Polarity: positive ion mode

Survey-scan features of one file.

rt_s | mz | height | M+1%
293 | 371.167 | 6.7e4 | -
293 | 632.379 | 6.5e4 | 32
293 | 762.176 | 6.4e4 | 65
293 | 400.084 | 6.1e4 | 25
293 | 503.189 | 6.0e4 | -
293 | 449.108 | 5.2e4 | -
293 | 830.453 | 5.1e4 | 40
293 | 813.311 | 5.1e4 | 41
293 | 286.285 | 4.9e4 | -
293 | 552.301 | 3.5e4 | -
293 | 555.169 | 3.4e4 | -
293 | 1287.605 | 3.2e4 | -
293 | 1276.617 | 3.2e4 | -
293 | 149.045 | 2.9e4 | -
293 | 653.777 | 2.8e4 | -
293 | 301.034 | 2.5e4 | -
294 | 1244.592 | 1.4e5 | -
294 | 634.247 | 7.8e4 | 35
294 | 618.273 | 5.8e4 | -
294 | 371.206 | 4.2e4 | -
294 | 1138.565 | 3.7e4 | 56
294 | 1272.821 | 3.2e4 | -
295 | 533.259 | 1.5e5 | -
295 | 788.443 | 1.0e5 | 40
295 | 631.313 | 8.3e4 | 77
295 | 626.390 | 5.8e4 | 28
295 | 684.254 | 5.0e4 | 118
295 | 225.148 | 4.2e4 | -
295 | 608.380 | 4.2e4 | 37
295 | 596.291 | 3.7e4 | -
295 | 866.290 | 3.4e4 | -
295 | 1033.862 | 3.2e4 | -
295 | 1192.131 | 2.9e4 | -
295 | 1025.878 | 2.8e4 | 99
296 | 436.856 | 2.8e5 | 66
296 | 207.138 | 2.5e5 | 12
296 | 1250.104 | 2.5e5 | 36
296 | 473.202 | 2.4e5 | 20
296 | 490.229 | 1.5e5 | 20
296 | 727.355 | 1.5e5 | 40
296 | 1351.633 | 6.9e4 | 124
296 | 597.182 | 5.4e4 | -
296 | 542.260 | 5.1e4 | -
296 | 364.196 | 4.8e4 | -
296 | 624.318 | 4.4e4 | -
296 | 890.877 | 4.4e4 | 99
296 | 547.215 | 4.3e4 | -
296 | 455.191 | 3.9e4 | -
296 | 465.173 | 3.8e4 | -
296 | 738.282 | 3.5e4 | -
296 | 1281.597 | 2.9e4 | -
296 | 392.288 | 2.9e4 | -
296 | 713.848 | 2.7e4 | -
297 | 348.186 | 2.9e5 | 33
297 | 1090.544 | 2.8e5 | 59
297 | 412.321 | 2.6e5 | 24
297 | 574.374 | 2.5e5 | 28
297 | 693.350 | 2.3e5 | 41
297 | 677.783 | 2.3e5 | 68
297 | 605.369 | 2.3e5 | 26
297 | 1292.589 | 2.2e5 | 60
297 | 623.315 | 2.0e5 | 58
297 | 443.316 | 1.9e5 | 29
297 | 1250.605 | 1.8e5 | 18
297 | 754.437 | 1.7e5 | 41
297 | 1210.586 | 1.3e5 | 58
297 | 1270.101 | 1.2e5 | -
297 | 141.235 | 1.1e5 | -
297 | 709.344 | 1.0e5 | 38
297 | 141.402 | 9.4e4 | -
297 | 1257.600 | 9.2e4 | 137
297 | 1245.597 | 8.7e4 | -
297 | 566.760 | 7.1e4 | 45
297 | 550.235 | 5.2e4 | 65
297 | 645.544 | 5.2e4 | -
297 | 1273.153 | 4.9e4 | 124
297 | 647.786 | 4.9e4 | 94
297 | 494.739 | 4.6e4 | 41
297 | 295.102 | 4.4e4 | -
297 | 1339.634 | 4.2e4 | 168
297 | 554.289 | 4.0e4 | -
297 | 1290.087 | 3.5e4 | -
297 | 645.293 | 3.1e4 | -
297 | 1279.624 | 3.0e4 | 78
297 | 431.530 | 2.8e4 | 81
297 | 203.616 | 2.6e4 | -
297 | 1290.591 | 2.6e4 | -
299 | 1308.563 | 1.9e5 | 66
299 | 385.126 | 1.1e5 | -
299 | 662.262 | 9.5e4 | 112
299 | 348.275 | 9.4e4 | -
299 | 139.846 | 8.1e4 | -
299 | 470.223 | 7.4e4 | -
299 | 139.958 | 7.1e4 | -
299 | 191.183 | 7.1e4 | -
299 | 639.545 | 6.9e4 | -
299 | 369.152 | 6.9e4 | -
299 | 481.113 | 6.8e4 | -
299 | 563.189 | 6.6e4 | -
299 | 689.318 | 6.1e4 | 48
299 | 691.334 | 5.4e4 | -
299 | 1108.555 | 5.1e4 | 61
299 | 457.155 | 5.1e4 | -
299 | 1030.533 | 3.7e4 | 113
299 | 573.754 | 3.7e4 | 56
299 | 434.180 | 3.7e4 | -
299 | 531.318 | 3.7e4 | -
299 | 1408.662 | 3.4e4 | 68
299 | 482.739 | 3.4e4 | -
299 | 614.310 | 3.3e4 | 53
299 | 442.515 | 2.9e4 | -
299 | 664.317 | 2.9e4 | -
299 | 685.770 | 2.8e4 | 75
299 | 491.153 | 2.7e4 | -
299 | 955.116 | 2.7e4 | -
299 | 167.107 | 2.6e4 | -
300 | 138.513 | 2.7e5 | -
300 | 435.129 | 2.0e5 | 19
300 | 138.624 | 1.8e5 | -
300 | 139.902 | 1.4e5 | -
300 | 633.780 | 1.3e5 | 55
300 | 665.783 | 1.2e5 | 58
300 | 136.512 | 1.1e5 | -
300 | 561.174 | 1.1e5 | 22
300 | 1237.603 | 1.1e5 | 135
300 | 138.569 | 9.9e4 | -
300 | 592.384 | 8.4e4 | 34
300 | 136.623 | 6.1e4 | -
300 | 1267.122 | 6.1e4 | 137
300 | 1246.103 | 6.0e4 | -
300 | 540.244 | 6.0e4 | -
300 | 549.172 | 5.5e4 | -
300 | 952.511 | 5.1e4 | 50
300 | 503.239 | 5.0e4 | -
300 | 1018.532 | 4.9e4 | 93
300 | 639.795 | 4.3e4 | -
300 | 422.853 | 4.3e4 | -
300 | 1277.585 | 4.0e4 | 174
300 | 138.736 | 3.8e4 | -
300 | 411.142 | 3.6e4 | -
300 | 473.179 | 3.3e4 | -
300 | 733.321 | 3.3e4 | -
300 | 556.216 | 3.2e4 | -
300 | 639.293 | 3.2e4 | -
300 | 552.749 | 2.8e4 | -
300 | 140.013 | 2.7e4 | -
300 | 717.347 | 2.7e4 | -
300 | 457.205 | 2.7e4 | -
301 | 428.856 | 2.8e5 | 61
301 | 545.200 | 6.9e4 | -
301 | 650.262 | 6.6e4 | 111
301 | 554.760 | 4.7e4 | 62
301 | 461.231 | 4.1e4 | -
301 | 417.118 | 3.9e4 | -
301 | 713.347 | 2.7e4 | -
302 | 625.793 | 1.5e5 | 75
302 | 659.194 | 1.3e5 | 29
302 | 635.787 | 4.3e4 | 89
302 | 633.544 | 4.2e4 | -
302 | 607.321 | 2.8e4 | -
302 | 320.186 | 2.7e4 | -
303 | 1196.607 | 2.7e5 | 59
303 | 643.221 | 1.2e5 | 33
303 | 537.124 | 8.8e4 | 24
303 | 544.179 | 4.8e4 | -
303 | 423.199 | 4.8e4 | -
303 | 492.317 | 4.3e4 | -
303 | 252.087 | 3.3e4 | -
303 | 494.223 | 3.3e4 | -
303 | 773.213 | 2.7e4 | -
304 | 571.215 | 2.6e5 | 20
304 | 564.359 | 1.5e5 | 22
304 | 555.241 | 1.5e5 | 21
304 | 209.154 | 1.3e5 | -
304 | 445.147 | 9.1e4 | -
304 | 429.173 | 8.8e4 | -
304 | 399.105 | 7.5e4 | -
304 | 360.108 | 7.1e4 | -
304 | 383.131 | 7.1e4 | -
304 | 439.173 | 6.5e4 | -
304 | 740.458 | 6.1e4 | 34
304 | 577.274 | 5.6e4 | -
304 | 286.238 | 5.0e4 | -
304 | 378.176 | 4.5e4 | -
304 | 435.163 | 4.3e4 | -
304 | 528.205 | 3.7e4 | -
304 | 700.271 | 3.4e4 | -
304 | 258.206 | 3.2e4 | -
304 | 467.168 | 2.9e4 | -
304 | 401.217 | 2.6e4 | -
305 | 770.432 | 6.9e4 | 45
305 | 534.263 | 4.2e4 | -
305 | 239.164 | 2.7e4 | -
305 | 533.199 | 2.7e4 | -
306 | 514.148 | 1.4e5 | 20
306 | 1226.582 | 9.8e4 | 55
306 | 167.013 | 7.5e4 | -
306 | 721.139 | 7.1e4 | 35
306 | 314.139 | 6.4e4 | 20
306 | 705.164 | 5.1e4 | -
306 | 498.174 | 3.3e4 | -
306 | 477.210 | 3.1e4 | -
306 | 622.307 | 2.8e4 | -
306 | 275.092 | 2.8e4 | -
306 | 374.144 | 2.7e4 | -
307 | 172.133 | 9.4e4 | -
307 | 580.160 | 6.4e4 | -
307 | 122.096 | 4.6e4 | -
308 | 453.344 | 9.6e4 | 23
308 | 302.233 | 8.2e4 | -
308 | 602.245 | 7.6e4 | 27
308 | 517.226 | 3.0e4 | -
309 | 461.145 | 1.3e5 | 23
309 | 637.153 | 5.7e4 | -
309 | 443.218 | 5.1e4 | -
309 | 621.179 | 4.6e4 | -
309 | 122.081 | 3.0e4 | -
309 | 319.075 | 2.7e4 | -
310 | 595.166 | 1.1e5 | 25
310 | 133.101 | 5.0e4 | -
310 | 573.231 | 4.8e4 | -
310 | 211.169 | 4.3e4 | -
310 | 479.155 | 3.7e4 | -
310 | 557.257 | 3.7e4 | -
311 | 449.108 | 1.9e5 | 20
311 | 345.571 | 1.5e5 | 30
311 | 140.125 | 1.1e5 | -
311 | 1212.601 | 1.0e5 | 65
311 | 1430.645 | 9.8e4 | 75
311 | 191.143 | 8.3e4 | -
311 | 489.061 | 6.5e4 | -
311 | 325.057 | 6.2e4 | -
311 | 624.152 | 5.2e4 | 51
311 | 214.074 | 4.9e4 | -
311 | 273.040 | 4.2e4 | -
311 | 665.080 | 4.1e4 | -
311 | 594.282 | 3.3e4 | -
311 | 333.044 | 3.2e4 | -
311 | 538.228 | 3.2e4 | -
311 | 503.191 | 2.9e4 | -
311 | 399.191 | 2.6e4 | -
311 | 545.166 | 2.6e4 | -
312 | 334.063 | 1.8e5 | 27
312 | 1245.274 | 1.7e5 | 85
312 | 301.035 | 1.6e5 | -
312 | 208.170 | 1.4e5 | -
312 | 626.171 | 1.3e5 | 31
312 | 597.182 | 8.7e4 | 33
312 | 1090.544 | 7.8e4 | 61
312 | 151.112 | 7.1e4 | -
312 | 1274.227 | 6.9e4 | 116
312 | 1240.289 | 6.6e4 | 114
312 | 757.219 | 6.4e4 | -
312 | 152.791 | 6.1e4 | -
312 | 146.165 | 6.0e4 | -
312 | 1243.300 | 5.3e4 | 66
312 | 704.365 | 5.2e4 | -
312 | 615.571 | 4.5e4 | -
312 | 606.798 | 4.4e4 | -
312 | 653.129 | 4.3e4 | -
312 | 301.524 | 4.2e4 | -
312 | 304.587 | 4.1e4 | -
312 | 635.119 | 3.7e4 | -
312 | 1266.577 | 3.5e4 | 60
312 | 1001.387 | 2.8e4 | -
313 | 1066.544 | 1.5e5 | 63
313 | 149.140 | 1.4e5 | -
313 | 608.386 | 1.4e5 | 29
313 | 1298.602 | 1.2e5 | 65
313 | 935.210 | 1.0e5 | 90
313 | 254.175 | 8.2e4 | -
313 | 1259.264 | 4.8e4 | 70
313 | 380.192 | 4.4e4 | -
313 | 647.101 | 4.0e4 | -
313 | 297.267 | 3.7e4 | -
313 | 317.065 | 3.3e4 | -
314 | 289.071 | 2.6e5 | -
314 | 735.811 | 1.2e5 | 72
314 | 451.124 | 9.6e4 | -
314 | 1318.628 | 7.9e4 | 91
314 | 401.121 | 6.9e4 | -
314 | 668.331 | 6.2e4 | 60
314 | 695.113 | 5.6e4 | 38
314 | 841.351 | 5.4e4 | -
314 | 281.259 | 5.0e4 | -
314 | 1003.404 | 4.8e4 | 67
314 | 745.196 | 4.5e4 | -
314 | 694.593 | 3.4e4 | -
314 | 388.236 | 3.0e4 | -
315 | 576.271 | 2.8e5 | 28
315 | 493.375 | 2.2e5 | 31
315 | 652.318 | 2.2e5 | 59
315 | 727.824 | 1.6e5 | 65
315 | 414.233 | 1.6e5 | -
315 | 668.400 | 1.4e5 | 46
315 | 159.186 | 1.2e5 | -
315 | 385.147 | 9.8e4 | -
315 | 506.223 | 9.2e4 | -
315 | 149.646 | 8.5e4 | -
315 | 247.191 | 7.9e4 | -
315 | 578.317 | 7.7e4 | -
315 | 490.874 | 6.5e4 | 94
315 | 729.222 | 5.5e4 | -
315 | 108.502 | 5.2e4 | -
315 | 538.219 | 4.0e4 | -
315 | 199.029 | 3.7e4 | -
316 | 830.453 | 3.0e5 | 42
316 | 1350.625 | 2.9e5 | 111
316 | 653.777 | 2.6e5 | 59
316 | 436.184 | 1.7e5 | 64
316 | 419.189 | 1.2e5 | -
316 | 994.521 | 8.9e4 | -
316 | 640.575 | 8.4e4 | 75
316 | 159.297 | 7.7e4 | -
316 | 1359.629 | 7.2e4 | 133
316 | 974.495 | 6.3e4 | -
316 | 661.758 | 5.4e4 | -
316 | 434.238 | 4.8e4 | -
316 | 967.337 | 4.6e4 | 122
316 | 1267.611 | 4.5e4 | -
316 | 1258.102 | 4.4e4 | -
317 | 1284.604 | 2.7e5 | 141
317 | 143.292 | 2.4e5 | -
317 | 435.163 | 1.8e5 | -
317 | 373.183 | 1.5e5 | -
317 | 511.179 | 1.4e5 | -
317 | 527.152 | 1.2e5 | -
317 | 442.859 | 9.5e4 | -
317 | 348.274 | 8.2e4 | -
317 | 1450.671 | 8.0e4 | 64
317 | 952.862 | 7.7e4 | -
317 | 686.788 | 7.4e4 | 127
317 | 300.217 | 7.4e4 | -
317 | 959.856 | 7.2e4 | 67
317 | 661.802 | 7.2e4 | -
317 | 389.157 | 6.0e4 | -
317 | 953.363 | 4.2e4 | -
317 | 568.370 | 3.8e4 | -
318 | 650.046 | 1.1e5 | -
318 | 1311.570 | 9.9e4 | -
318 | 1280.186 | 8.7e4 | -
318 | 650.298 | 8.0e4 | -
318 | 1259.613 | 7.8e4 | -
318 | 855.392 | 6.9e4 | -
318 | 142.902 | 5.3e4 | -
318 | 383.374 | 5.2e4 | -
318 | 407.374 | 4.6e4 | -
319 | 646.326 | 2.2e5 | -
319 | 1204.586 | 1.7e5 | 92
319 | 1042.532 | 1.1e5 | 94
319 | 391.343 | 9.2e4 | -
319 | 1052.039 | 8.6e4 | -
319 | 391.271 | 8.1e4 | -
319 | 476.192 | 6.7e4 | -
319 | 635.807 | 5.9e4 | -
320 | 645.294 | 2.6e5 | -
320 | 1270.840 | 2.4e5 | 153
320 | 1271.459 | 2.2e5 | 57
320 | 1270.356 | 1.8e5 | 93
320 | 1210.583 | 1.2e5 | 65
320 | 1271.806 | 1.2e5 | -
320 | 1270.320 | 1.2e5 | 193
320 | 1270.228 | 9.8e4 | -
320 | 648.288 | 9.6e4 | 75
320 | 856.062 | 9.0e4 | -
320 | 1337.128 | 7.7e4 | -
320 | 317.841 | 7.4e4 | -
320 | 554.781 | 6.0e4 | -
320 | 822.263 | 5.8e4 | -
320 | 1273.563 | 5.5e4 | -
320 | 647.595 | 5.2e4 | -
320 | 325.113 | 4.9e4 | -
320 | 415.194 | 4.5e4 | -
320 | 671.267 | 4.2e4 | -
320 | 251.203 | 3.5e4 | -
321 | 1271.728 | 2.8e5 | 30
321 | 472.194 | 2.8e5 | -
321 | 1271.790 | 2.3e5 | 27
321 | 1270.405 | 2.0e5 | 180
321 | 1284.366 | 2.0e5 | 173
321 | 1271.407 | 1.9e5 | 154
321 | 1258.054 | 1.9e5 | 179
321 | 203.616 | 1.8e5 | -
321 | 1271.362 | 1.6e5 | 39
321 | 1271.319 | 1.3e5 | 121
321 | 317.779 | 1.2e5 | -
321 | 807.752 | 1.2e5 | -
321 | 821.248 | 1.2e5 | -
321 | 1271.910 | 1.1e5 | 83
321 | 1270.287 | 1.1e5 | -
321 | 494.738 | 1.0e5 | -
321 | 1272.228 | 8.8e4 | 188
321 | 272.186 | 8.3e4 | -
321 | 685.769 | 8.2e4 | -
321 | 1270.202 | 8.0e4 | -
321 | 163.102 | 7.7e4 | -
321 | 1358.617 | 7.5e4 | -
321 | 1272.295 | 7.1e4 | 88
321 | 317.716 | 7.0e4 | -
321 | 1269.662 | 6.8e4 | 129
